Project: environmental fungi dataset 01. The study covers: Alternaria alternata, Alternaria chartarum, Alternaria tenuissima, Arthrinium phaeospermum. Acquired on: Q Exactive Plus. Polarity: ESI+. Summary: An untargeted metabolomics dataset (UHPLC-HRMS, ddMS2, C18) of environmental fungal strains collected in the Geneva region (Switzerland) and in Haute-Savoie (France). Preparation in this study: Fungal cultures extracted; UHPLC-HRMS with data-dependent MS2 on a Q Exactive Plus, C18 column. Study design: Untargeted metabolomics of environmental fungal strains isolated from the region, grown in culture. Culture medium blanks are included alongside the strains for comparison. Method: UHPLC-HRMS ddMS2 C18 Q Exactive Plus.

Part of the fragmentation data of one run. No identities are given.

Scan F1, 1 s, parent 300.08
54.959 ... 6 | 66.940 ... 25 | 73.048 ... 27 | 91.058 ... 51 | 93.055 ... 11 | 110.902 ... 5 | 208.000 ... 5 | 228.041 ... 9 |
267.999 ... 10 | 268.999 ... 12 | 269.996 ... 100 | 284.051 ... 58 | 286.029 ... 65 | 288.008 ... 6

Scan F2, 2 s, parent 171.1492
55.055 ... 10 | 69.071 ... 7 | 72.045 ... 57 | 83.086 ... 16 | 89.072 ... 65 | 97.102 ... 2 | 171.149 ... 100

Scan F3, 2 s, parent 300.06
73.048 ... 16 | 91.058 ... 47 | 92.057 ... 9 | 93.055 ... 14 | 104.013 ... 7 | 228.041 ... 7 | 267.997 ... 8 | 269.997 ... 100 |
284.050 ... 62 | 285.028 ... 13 | 286.029 ... 78 | 300.063 ... 72

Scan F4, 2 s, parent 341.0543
61.011 ... 4 | 73.048 ... 45 | 91.058 ... 100 | 179.971 ... 2 | 216.080 ... 2 | 240.299 ... 2 | 268.979 ... 19 | 269.008 ... 2 |
285.009 ... 30 | 299.063 ... 3 | 324.986 ... 6 | 341.055 ... 39

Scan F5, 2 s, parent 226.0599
72.961 ... 6 | 212.009 ... 37 | 226.063 ... 100

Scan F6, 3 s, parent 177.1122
61.029 ... 100 | 89.060 ... 48 | 107.053 ... 3 | 149.023 ... 39 | 149.044 ... 2 | 167.056 ... 17 | 169.035 ... 4

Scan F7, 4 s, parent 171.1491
55.055 ... 13 | 57.071 ... 1 | 69.071 ... 7 | 71.939 ... 1 | 72.045 ... 59 | 83.086 ... 20 | 89.072 ... 58 | 90.999 ... 1 |
105.900 ... 1 | 142.958 ... 1 | 155.924 ... 1 | 171.149 ... 100

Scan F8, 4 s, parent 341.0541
61.011 ... 2 | 67.882 ... 2 | 73.048 ... 35 | 91.058 ... 100 | 101.137 ... 2 | 127.857 ... 3 | 268.979 ... 22 | 269.015 ... 2 |
285.010 ... 34 | 324.987 ... 3 | 341.055 ... 39

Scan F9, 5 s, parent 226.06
112.056 ... 6 | 183.836 ... 5 | 210.012 ... 6 | 210.030 ... 10 | 212.009 ... 41 | 226.063 ... 100

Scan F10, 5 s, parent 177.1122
61.029 ... 100 | 89.060 ... 46 | 107.053 ... 3 | 121.029 ... 3 | 149.024 ... 32 | 167.056 ... 10 | 169.035 ... 5

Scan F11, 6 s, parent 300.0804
65.955 ... 25 | 65.959 ... 13 | 73.048 ... 25 | 74.047 ... 7 | 91.058 ... 36 | 92.058 ... 8 | 93.055 ... 10 | 226.044 ... 8 |
228.041 ... 7 | 267.999 ... 5 | 268.997 ... 10 | 269.997 ... 100 | 284.051 ... 22 | 286.029 ... 64

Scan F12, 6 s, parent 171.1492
55.055 ... 11 | 69.071 ... 8 | 72.045 ... 52 | 82.946 ... 1 | 83.086 ... 15 | 89.072 ... 62 | 95.086 ... 1 | 97.101 ... 2 |
107.086 ... 2 | 159.873 ... 1 | 161.062 ... 1 | 171.149 ... 100

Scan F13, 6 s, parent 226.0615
51.016 ... 4 | 65.965 ... 41 | 73.048 ... 4 | 210.012 ... 6 | 210.031 ... 4 | 212.010 ... 35 | 226.063 ... 100

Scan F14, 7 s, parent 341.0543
61.011 ... 4 | 73.048 ... 39 | 91.058 ... 100 | 268.979 ... 21 | 269.013 ... 4 | 285.010 ... 29 | 299.063 ... 3 | 317.211 ... 2 |
324.987 ... 3 | 341.054 ... 46

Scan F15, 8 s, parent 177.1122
61.029 ... 100 | 89.060 ... 55 | 107.053 ... 2 | 107.086 ... 2 | 149.024 ... 39 | 167.056 ... 15

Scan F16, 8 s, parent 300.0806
73.048 ... 15 | 91.058 ... 49 | 92.062 ... 8 | 93.055 ... 14 | 138.921 ... 7 | 172.010 ... 7 | 195.851 ... 7 | 214.207 ... 7 |
259.854 ... 8 | 268.995 ... 11 | 269.998 ... 100 | 282.050 ... 9 | 284.052 ... 40 | 286.028 ... 59

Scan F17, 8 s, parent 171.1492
55.055 ... 10 | 69.071 ... 4 | 72.045 ... 48 | 83.086 ... 14 | 89.072 ... 53 | 107.086 ... 2 | 138.096 ... 2 | 171.149 ... 100

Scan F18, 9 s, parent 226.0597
66.070 ... 49 | 88.961 ... 9 | 166.182 ... 7 | 210.011 ... 8 | 210.030 ... 9 | 211.008 ... 7 | 212.011 ... 28 | 226.062 ... 100

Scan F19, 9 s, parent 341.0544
73.048 ... 31 | 91.058 ... 100 | 93.037 ... 3 | 146.884 ... 2 | 268.979 ... 27 | 269.018 ... 5 | 285.009 ... 31 | 299.061 ... 5 |
330.300 ... 3 | 341.054 ... 51

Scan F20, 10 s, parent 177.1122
61.029 ... 100 | 89.060 ... 47 | 121.029 ... 2 | 149.024 ... 34 | 149.045 ... 3 | 167.056 ... 13 | 169.035 ... 3

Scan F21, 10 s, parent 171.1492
55.055 ... 9 | 57.071 ... 1 | 69.071 ... 6 | 72.045 ... 48 | 82.946 ... 2 | 83.086 ... 16 | 89.072 ... 57 | 97.066 ... 2 |
107.086 ... 1 | 111.081 ... 1 | 129.055 ... 1 | 135.116 ... 2 | 155.802 ... 1 | 171.149 ... 100

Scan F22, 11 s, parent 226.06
59.024 ... 5 | 66.069 ... 42 | 71.920 ... 5 | 74.047 ... 5 | 91.058 ... 8 | 98.001 ... 6 | 210.031 ... 9 | 212.010 ... 30 |
226.063 ... 100

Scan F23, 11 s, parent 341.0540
61.011 ... 3 | 73.048 ... 37 | 91.058 ... 100 | 267.001 ... 3 | 268.979 ... 17 | 269.014 ... 5 | 277.182 ... 2 | 285.011 ... 33 |
299.062 ... 3 | 303.019 ... 2 | 324.988 ... 4 | 341.055 ... 40

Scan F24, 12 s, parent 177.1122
61.029 ... 100 | 89.060 ... 55 | 107.053 ... 2 | 121.029 ... 3 | 149.023 ... 37 | 149.045 ... 3 | 167.055 ... 19 | 169.034 ... 2

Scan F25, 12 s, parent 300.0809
66.940 ... 13 | 66.943 ... 7 | 73.048 ... 30 | 91.058 ... 54 | 92.057 ... 10 | 93.055 ... 9 | 176.836 ... 5 | 226.044 ... 6 |
228.040 ... 10 | 267.997 ... 9 | 268.998 ... 24 | 269.997 ... 100 | 284.051 ... 44 | 286.030 ... 67

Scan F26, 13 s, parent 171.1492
53.940 ... 9 | 55.055 ... 20 | 69.071 ... 6 | 72.045 ... 85 | 72.938 ... 2 | 83.086 ... 23 | 89.072 ... 69 | 101.009 ... 5 |
112.967 ... 3 | 119.019 ... 36 | 126.956 ... 6 | 137.030 ... 8 | 147.969 ... 5 | 171.149 ... 100

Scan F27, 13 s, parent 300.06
55.935 ... 8 | 73.047 ... 16 | 74.047 ... 13 | 75.044 ... 8 | 91.058 ... 54 | 97.059 ... 8 | 197.892 ... 10 | 268.001 ... 31 |
268.997 ... 8 | 269.997 ... 97 | 284.052 ... 31 | 285.033 ... 8 | 286.029 ... 67 | 300.061 ... 100

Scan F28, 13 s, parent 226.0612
66.951 ... 21 | 66.955 ... 20 | 73.006 ... 9 | 134.957 ... 12 | 157.973 ... 19 | 158.982 ... 11 | 179.956 ... 17 | 202.973 ... 51 |
203.939 ... 13 | 212.010 ... 22 | 226.063 ... 100

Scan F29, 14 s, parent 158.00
70.066 ... 2 | 78.998 ... 12 | 97.008 ... 50 | 106.992 ... 28 | 111.969 ... 3 | 125.003 ... 100 | 129.979 ... 2 | 139.018 ... 4 |
158.003 ... 3

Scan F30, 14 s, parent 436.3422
53.940 ... 5 | 57.071 ... 7 | 70.943 ... 17 | 71.086 ... 24 | 87.945 ... 6 | 88.953 ... 10 | 147.966 ... 8 | 149.023 ... 100 |
167.034 ... 9 | 217.971 ... 15 | 279.159 ... 9 | 345.983 ... 6 | 391.283 ... 42 | 391.987 ... 57

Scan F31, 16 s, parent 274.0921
84.045 ... 47 | 97.029 ... 90 | 109.029 ... 16 | 114.055 ... 12 | 127.039 ... 7 | 130.050 ... 100 | 142.050 ... 17 | 154.050 ... 9 |
164.071 ... 10 | 192.065 ... 16 | 226.071 ... 36 | 238.071 ... 80 | 256.082 ... 43 | 274.092 ... 23

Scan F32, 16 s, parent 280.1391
72.082 ... 17 | 84.081 ... 12 | 87.032 ... 5 | 97.029 ... 5 | 112.040 ... 4 | 118.087 ... 14 | 127.039 ... 4 | 130.087 ... 8 |
198.113 ... 7 | 216.123 ... 27 | 234.134 ... 12 | 244.118 ... 34 | 262.129 ... 100 | 280.140 ... 8

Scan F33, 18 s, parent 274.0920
70.066 ... 14 | 84.045 ... 35 | 97.029 ... 93 | 109.029 ... 17 | 114.056 ... 13 | 130.050 ... 100 | 142.050 ... 14 | 154.050 ... 9 |
164.071 ... 13 | 192.066 ... 18 | 226.071 ... 32 | 238.071 ... 85 | 256.082 ... 45 | 274.092 ... 20

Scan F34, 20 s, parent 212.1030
70.066 ... 12 | 84.081 ... 4 | 125.071 ... 50 | 138.103 ... 6 | 153.066 ... 10 | 166.098 ... 24 | 184.108 ... 3 | 195.077 ... 100 |
195.113 ... 4 | 212.104 ... 73

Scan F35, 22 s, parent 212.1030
70.065 ... 12 | 84.081 ... 3 | 120.081 ... 3 | 125.071 ... 46 | 138.103 ... 8 | 153.066 ... 9 | 166.098 ... 35 | 184.108 ... 5 |
195.077 ... 100 | 212.103 ... 96

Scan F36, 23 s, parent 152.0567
109.051 ... 1 | 110.035 ... 6 | 128.046 ... 2 | 135.030 ... 13 | 152.057 ... 100

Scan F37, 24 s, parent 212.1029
69.071 ... 2 | 70.066 ... 12 | 84.045 ... 2 | 84.081 ... 5 | 96.081 ... 1 | 120.081 ... 6 | 121.076 ... 2 | 125.071 ... 14 |
138.103 ... 9 | 153.065 ... 2 | 166.098 ... 38 | 184.108 ... 4 | 195.076 ... 29 | 212.103 ... 100

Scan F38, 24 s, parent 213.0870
70.066 ... 20 | 84.081 ... 2 | 86.097 ... 2 | 88.076 ... 4 | 110.072 ... 3 | 125.071 ... 65 | 153.066 ... 13 | 167.101 ... 3 |
195.076 ... 100 | 213.087 ... 11

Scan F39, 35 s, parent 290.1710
69.071 ... 9 | 70.066 ... 9 | 74.061 ... 14 | 75.056 ... 8 | 86.097 ... 100 | 120.066 ... 13 | 143.118 ... 59 | 159.077 ... 12 |
171.113 ... 24 | 173.128 ... 32 | 187.144 ... 34 | 201.123 ... 11 | 215.139 ... 16 | 272.161 ... 15

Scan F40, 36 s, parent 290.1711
60.045 ... 7 | 69.071 ... 7 | 70.066 ... 7 | 74.061 ... 9 | 86.097 ... 100 | 120.066 ... 14 | 143.118 ... 42 | 159.077 ... 13 |
171.113 ... 26 | 173.128 ... 43 | 187.144 ... 22 | 201.123 ... 17 | 215.139 ... 11 | 272.161 ... 22

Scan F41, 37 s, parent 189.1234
86.097 ... 100 | 132.102 ... 66 | 143.118 ... 44 | 189.124 ... 5

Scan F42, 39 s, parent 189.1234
86.097 ... 100 | 132.102 ... 70 | 143.118 ... 48 | 189.124 ... 5

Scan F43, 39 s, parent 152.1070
82.066 ... 3 | 83.050 ... 4 | 91.055 ... 100 | 105.070 ... 5 | 110.060 ... 7 | 117.070 ... 51 | 152.107 ... 14

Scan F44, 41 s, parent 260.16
69.071 ... 6 | 70.066 ... 7 | 84.045 ... 5 | 84.081 ... 20 | 86.097 ... 100 | 129.102 ... 9 | 130.087 ... 5 | 143.118 ... 41 |
147.077 ... 7 | 147.113 ... 9 | 171.113 ... 23 | 242.149 ... 8 | 243.135 ... 4 | 260.161 ... 3

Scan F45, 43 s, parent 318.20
66.050 ... 4 | 69.071 ... 6 | 70.066 ... 28 | 72.082 ... 49 | 84.045 ... 4 | 86.097 ... 100 | 141.102 ... 5 | 185.165 ... 42 |
201.123 ... 16 | 205.082 ... 5 | 213.160 ... 43 | 229.118 ... 17 | 247.111 ... 7 | 300.193 ... 4

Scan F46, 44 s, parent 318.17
69.071 ... 6 | 70.066 ... 31 | 72.081 ... 34 | 84.081 ... 3 | 86.097 ... 100 | 88.040 ... 4 | 143.118 ... 4 | 183.113 ... 4 |
185.165 ... 36 | 201.123 ... 23 | 205.082 ... 10 | 213.160 ... 30 | 229.118 ... 25 | 247.111 ... 7

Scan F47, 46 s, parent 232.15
60.082 ... 10 | 70.066 ... 2 | 71.050 ... 2 | 84.082 ... 2 | 85.029 ... 100 | 86.097 ... 2 | 144.102 ... 2 | 173.081 ... 18 |
186.092 ... 2

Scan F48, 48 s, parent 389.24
60.045 ... 5 | 69.071 ... 7 | 70.066 ... 6 | 72.081 ... 2 | 84.081 ... 33 | 86.097 ... 78 | 102.055 ... 2 | 129.102 ... 15 |
130.086 ... 15 | 147.113 ... 22 | 225.123 ... 3 | 260.198 ... 7 | 371.230 ... 4 | 389.240 ... 100

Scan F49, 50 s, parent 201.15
69.071 ... 13 | 70.066 ... 18 | 72.938 ... 7 | 86.097 ... 100 | 90.948 ... 8 | 113.964 ... 30 | 130.982 ... 11 | 131.974 ... 14 |
141.959 ... 29 | 159.013 ... 6 | 159.969 ... 44 | 172.992 ... 9 | 175.119 ... 21 | 177.956 ... 5

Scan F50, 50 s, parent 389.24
60.045 ... 6 | 69.071 ... 8 | 70.066 ... 6 | 72.082 ... 3 | 84.081 ... 35 | 86.097 ... 88 | 129.102 ... 16 | 130.086 ... 17 |
147.113 ... 25 | 203.103 ... 3 | 225.124 ... 3 | 260.196 ... 7 | 371.228 ... 4 | 389.240 ... 100

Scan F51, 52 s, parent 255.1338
70.066 ... 7 | 82.066 ... 6 | 84.081 ... 19 | 86.097 ... 3 | 94.066 ... 9 | 96.081 ... 3 | 120.081 ... 6 | 133.089 ... 4 |
148.112 ... 64 | 158.096 ... 11 | 175.123 ... 100 | 176.107 ... 7 | 219.113 ... 6 | 237.123 ... 13

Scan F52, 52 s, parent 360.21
55.055 ... 4 | 69.071 ... 8 | 70.066 ... 5 | 72.082 ... 45 | 84.045 ... 3 | 84.081 ... 4 | 86.097 ... 100 | 148.061 ... 16 |
185.165 ... 55 | 213.160 ... 72 | 247.129 ... 11 | 261.145 ... 3 | 360.214 ... 25

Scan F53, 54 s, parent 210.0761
91.055 ... 45 | 93.071 ... 6 | 95.050 ... 6 | 103.055 ... 4 | 116.967 ... 5 | 119.049 ... 29 | 121.065 ... 77 | 123.044 ... 16 |
136.076 ... 100 | 147.044 ... 8 | 158.977 ... 7 | 164.071 ... 74 | 165.055 ... 28 | 182.081 ... 6

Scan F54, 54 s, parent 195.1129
70.066 ... 50 | 84.081 ... 2 | 98.061 ... 26 | 136.048 ... 2 | 139.018 ... 1 | 195.113 ... 100

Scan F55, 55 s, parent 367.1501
118.066 ... 17 | 130.065 ... 17 | 132.081 ... 10 | 144.081 ... 22 | 146.060 ... 40 | 156.081 ... 23 | 188.071 ... 36 | 229.097 ... 59 |
258.112 ... 11 | 276.124 ... 13 | 331.128 ... 13 | 332.113 ... 23 | 349.140 ... 100 | 367.149 ... 33

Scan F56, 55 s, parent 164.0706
91.055 ... 76 | 93.070 ... 12 | 95.050 ... 4 | 103.055 ... 10 | 107.050 ... 2 | 118.065 ... 3 | 119.049 ... 35 | 121.065 ... 100 |
136.076 ... 57 | 146.060 ... 4 | 147.044 ... 2 | 164.071 ... 12

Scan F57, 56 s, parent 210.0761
91.055 ... 41 | 93.070 ... 6 | 95.050 ... 6 | 103.055 ... 3 | 107.049 ... 2 | 119.049 ... 27 | 121.065 ... 76 | 123.044 ... 14 |
136.076 ... 100 | 146.060 ... 3 | 147.044 ... 7 | 164.071 ... 79 | 165.055 ... 30 | 182.081 ... 6

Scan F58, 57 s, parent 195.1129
70.066 ... 47 | 84.081 ... 3 | 98.061 ... 23 | 136.047 ... 2 | 139.018 ... 2 | 195.113 ... 100

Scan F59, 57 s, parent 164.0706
91.055 ... 69 | 93.070 ... 12 | 95.050 ... 3 | 103.055 ... 9 | 107.049 ... 2 | 118.065 ... 3 | 119.049 ... 35 | 121.065 ... 100 |
136.076 ... 54 | 146.060 ... 4 | 147.044 ... 2 | 164.070 ... 12

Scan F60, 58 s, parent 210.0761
91.055 ... 40 | 93.070 ... 6 | 95.050 ... 5 | 103.055 ... 4 | 119.049 ... 28 | 121.065 ... 71 | 123.044 ... 15 | 136.076 ... 100 |
146.060 ... 3 | 147.044 ... 7 | 164.071 ... 74 | 165.055 ... 26 | 182.081 ... 5

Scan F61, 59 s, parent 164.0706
91.055 ... 69 | 93.070 ... 11 | 95.050 ... 3 | 103.055 ... 8 | 107.050 ... 2 | 118.066 ... 2 | 119.049 ... 36 | 121.065 ... 100 |
136.076 ... 56 | 146.060 ... 5 | 147.044 ... 2 | 164.071 ... 11

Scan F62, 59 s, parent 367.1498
118.065 ... 18 | 130.065 ... 17 | 132.081 ... 14 | 144.081 ... 21 | 146.060 ... 33 | 156.081 ... 23 | 183.092 ... 11 | 188.070 ... 35 |
229.097 ... 65 | 276.124 ... 14 | 331.129 ... 20 | 332.113 ... 25 | 349.139 ... 100 | 367.151 ... 43

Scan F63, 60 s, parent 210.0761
91.055 ... 41 | 93.070 ... 6 | 95.050 ... 7 | 103.055 ... 4 | 119.049 ... 27 | 121.065 ... 74 | 123.044 ... 15 | 136.076 ... 100 |
147.044 ... 6 | 164.071 ... 75 | 164.107 ... 3 | 165.055 ... 27 | 182.081 ... 6 | 192.102 ... 3

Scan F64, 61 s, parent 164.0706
55.935 ... 3 | 90.948 ... 4 | 91.055 ... 73 | 93.070 ... 12 | 95.050 ... 3 | 103.055 ... 8 | 107.050 ... 2 | 118.066 ... 2 |
119.049 ... 34 | 121.065 ... 100 | 136.076 ... 60 | 146.060 ... 4 | 147.044 ... 3 | 164.070 ... 11

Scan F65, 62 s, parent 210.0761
91.055 ... 41 | 93.070 ... 6 | 95.050 ... 6 | 103.055 ... 3 | 119.049 ... 25 | 121.065 ... 74 | 123.044 ... 15 | 136.076 ... 100 |
147.044 ... 6 | 158.977 ... 5 | 164.071 ... 79 | 165.055 ... 29 | 182.081 ... 7 | 192.102 ... 3

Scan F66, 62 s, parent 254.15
55.934 ... 2 | 70.065 ... 10 | 70.069 ... 3 | 98.059 ... 9 | 112.075 ... 2 | 125.071 ... 11 | 167.118 ... 15 | 194.129 ... 10 |
195.113 ... 100 | 208.133 ... 7 | 212.139 ... 14 | 221.961 ... 2 | 225.992 ... 5 | 254.151 ... 58

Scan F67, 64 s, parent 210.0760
91.055 ... 42 | 93.070 ... 6 | 95.050 ... 5 | 116.967 ... 4 | 119.049 ... 27 | 121.065 ... 73 | 123.044 ... 14 | 136.076 ... 100 |
147.044 ... 6 | 158.977 ... 8 | 164.071 ... 78 | 165.055 ... 30 | 182.081 ... 7 | 192.102 ... 5

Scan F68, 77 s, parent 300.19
63.007 ... 4 | 70.066 ... 76 | 73.047 ... 4 | 86.097 ... 23 | 91.058 ... 7 | 136.062 ... 100 | 137.066 ... 6 | 183.149 ... 6 |
187.108 ... 65 | 211.144 ... 9 | 267.998 ... 7 | 269.997 ... 9 | 286.029 ... 5 | 300.192 ... 32

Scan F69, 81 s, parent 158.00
78.998 ... 14 | 97.008 ... 51 | 98.976 ... 3 | 102.092 ... 2 | 106.992 ... 30 | 111.969 ... 2 | 116.986 ... 3 | 125.003 ... 100 |
134.996 ... 2 | 139.018 ... 4 | 158.003 ... 2

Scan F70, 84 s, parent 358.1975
70.066 ... 100 | 84.081 ... 7 | 86.097 ... 17 | 129.102 ... 3 | 148.061 ... 3 | 183.149 ... 6 | 211.144 ... 8 | 245.113 ... 73 |
358.197 ... 69

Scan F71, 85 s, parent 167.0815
79.055 ... 1 | 84.960 ... 7 | 102.971 ... 2 | 108.069 ... 5 | 121.008 ... 2 | 121.028 ... 1 | 121.076 ... 38 | 122.084 ... 14 |
123.092 ... 2 | 139.018 ... 9 | 149.023 ... 5 | 149.071 ... 23 | 167.082 ... 100

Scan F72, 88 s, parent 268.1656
70.066 ... 21 | 84.081 ... 23 | 112.076 ... 3 | 125.071 ... 35 | 126.092 ... 3 | 153.066 ... 2 | 154.074 ... 5 | 181.133 ... 5 |
209.128 ... 83 | 226.155 ... 37 | 250.155 ... 2 | 268.165 ... 100

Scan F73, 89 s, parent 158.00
78.998 ... 14 | 97.008 ... 49 | 106.992 ... 26 | 125.003 ... 100 | 139.018 ... 4 | 148.019 ... 2 | 158.003 ... 2

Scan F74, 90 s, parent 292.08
55.935 ... 2 | 70.066 ... 19 | 72.082 ... 4 | 84.045 ... 2 | 84.081 ... 6 | 86.097 ... 7 | 110.072 ... 4 | 116.071 ... 4 |
188.071 ... 4 | 202.048 ... 4 | 218.043 ... 2 | 219.967 ... 2 | 246.037 ... 100 | 292.079 ... 91

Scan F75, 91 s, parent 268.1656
70.066 ... 22 | 84.081 ... 17 | 112.076 ... 3 | 125.071 ... 32 | 126.092 ... 4 | 136.062 ... 4 | 154.074 ... 6 | 181.133 ... 5 |
209.128 ... 81 | 226.155 ... 35 | 250.155 ... 2 | 268.166 ... 100

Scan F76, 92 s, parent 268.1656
70.066 ... 24 | 84.081 ... 20 | 86.097 ... 2 | 110.072 ... 2 | 112.076 ... 3 | 125.071 ... 26 | 126.091 ... 4 | 136.062 ... 7 |
154.074 ... 4 | 181.134 ... 6 | 209.128 ... 87 | 226.155 ... 34 | 250.155 ... 2 | 268.165 ... 100

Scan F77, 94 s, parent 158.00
78.998 ... 14 | 97.008 ... 51 | 106.992 ... 27 | 125.003 ... 100 | 139.018 ... 4 | 143.073 ... 2 | 148.018 ... 2 | 158.003 ... 3

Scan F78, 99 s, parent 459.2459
70.066 ... 100 | 74.061 ... 2 | 84.045 ... 3 | 86.097 ... 10 | 101.072 ... 2 | 113.060 ... 2 | 129.102 ... 2 | 136.076 ... 2 |
187.144 ... 15 | 245.113 ... 92 | 288.119 ... 3 | 426.161 ... 2 | 441.168 ... 7 | 459.244 ... 35

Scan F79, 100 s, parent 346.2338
58.066 ... 7 | 69.070 ... 5 | 70.066 ... 11 | 72.081 ... 13 | 84.045 ... 5 | 84.081 ... 5 | 86.097 ... 100 | 116.071 ... 8 |
199.180 ... 39 | 227.175 ... 41 | 233.149 ... 3 | 247.129 ... 6 | 328.223 ... 8 | 346.234 ... 5

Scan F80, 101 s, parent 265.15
55.055 ... 7 | 70.066 ... 5 | 72.082 ... 100 | 84.081 ... 2 | 86.097 ... 4 | 120.081 ... 12 | 166.086 ... 16

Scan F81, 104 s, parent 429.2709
69.071 ... 3 | 70.066 ... 76 | 72.081 ... 3 | 86.097 ... 39 | 199.180 ... 7 | 203.103 ... 100 | 217.119 ... 5 | 227.175 ... 3 |
429.275 ... 11

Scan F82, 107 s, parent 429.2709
69.071 ... 2 | 70.066 ... 74 | 72.081 ... 3 | 86.097 ... 38 | 98.985 ... 3 | 102.055 ... 2 | 116.071 ... 4 | 157.134 ... 3 |
185.129 ... 3 | 199.181 ... 8 | 203.103 ... 100 | 217.119 ... 7 | 227.175 ... 2 | 314.172 ... 3

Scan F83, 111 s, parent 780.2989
55.935 ... 2 | 67.055 ... 2 | 70.066 ... 3 | 72.101 ... 2 | 72.938 ... 3 | 90.948 ... 3 | 161.867 ... 1 | 239.049 ... 2 |
242.129 ... 2 | 269.057 ... 2 | 475.746 ... 2 | 538.171 ... 10 | 557.114 ... 2 | 780.298 ... 100

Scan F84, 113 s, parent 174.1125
86.097 ... 100 | 128.107 ... 26 | 132.102 ... 29

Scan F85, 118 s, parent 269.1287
130.066 ... 8 | 167.074 ... 5 | 183.092 ... 8 | 194.097 ... 5 | 196.100 ... 14 | 207.092 ... 4 | 208.100 ... 4 | 210.092 ... 7 |
223.124 ... 12 | 235.087 ... 6 | 236.095 ... 19 | 238.087 ... 6 | 251.119 ... 47 | 269.129 ... 100

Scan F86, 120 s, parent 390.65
57.071 ... 4 | 67.055 ... 37 | 70.066 ... 6 | 71.050 ... 6 | 85.066 ... 20 | 95.050 ... 13 | 113.060 ... 100 | 114.064 ... 3 |
390.654 ... 16

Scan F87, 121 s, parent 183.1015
69.071 ... 17 | 81.034 ... 12 | 91.055 ... 25 | 93.070 ... 11 | 95.013 ... 87 | 111.044 ... 43 | 113.964 ... 28 | 119.086 ... 89 |
123.044 ... 13 | 123.081 ... 17 | 131.974 ... 11 | 137.096 ... 12 | 147.081 ... 29 | 165.091 ... 100

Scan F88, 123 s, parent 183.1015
69.071 ... 13 | 81.034 ... 12 | 83.050 ... 11 | 91.055 ... 24 | 95.013 ... 84 | 95.086 ... 11 | 111.044 ... 39 | 113.964 ... 21 |
119.086 ... 92 | 123.044 ... 13 | 123.081 ... 17 | 137.096 ... 10 | 147.080 ... 26 | 165.091 ... 100

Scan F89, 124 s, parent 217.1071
55.055 ... 12 | 83.050 ... 38 | 85.065 ... 3 | 89.024 ... 4 | 89.060 ... 18 | 101.060 ... 18 | 111.044 ... 70 | 113.060 ... 6 |
127.076 ... 6 | 129.055 ... 18 | 155.070 ... 92 | 173.081 ... 99 | 199.097 ... 13 | 217.107 ... 100

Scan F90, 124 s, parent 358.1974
60.045 ... 5 | 69.071 ... 5 | 70.066 ... 49 | 72.082 ... 4 | 84.081 ... 5 | 86.097 ... 100 | 116.071 ... 100 | 130.050 ... 2 |
225.124 ... 16 | 229.155 ... 5 | 243.133 ... 6

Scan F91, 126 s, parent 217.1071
55.055 ... 18 | 83.050 ... 31 | 85.066 ... 3 | 89.024 ... 3 | 89.060 ... 16 | 101.060 ... 15 | 111.044 ... 65 | 113.060 ... 5 |
127.076 ... 5 | 129.055 ... 15 | 155.070 ... 85 | 173.081 ... 100 | 199.097 ... 11 | 217.107 ... 99
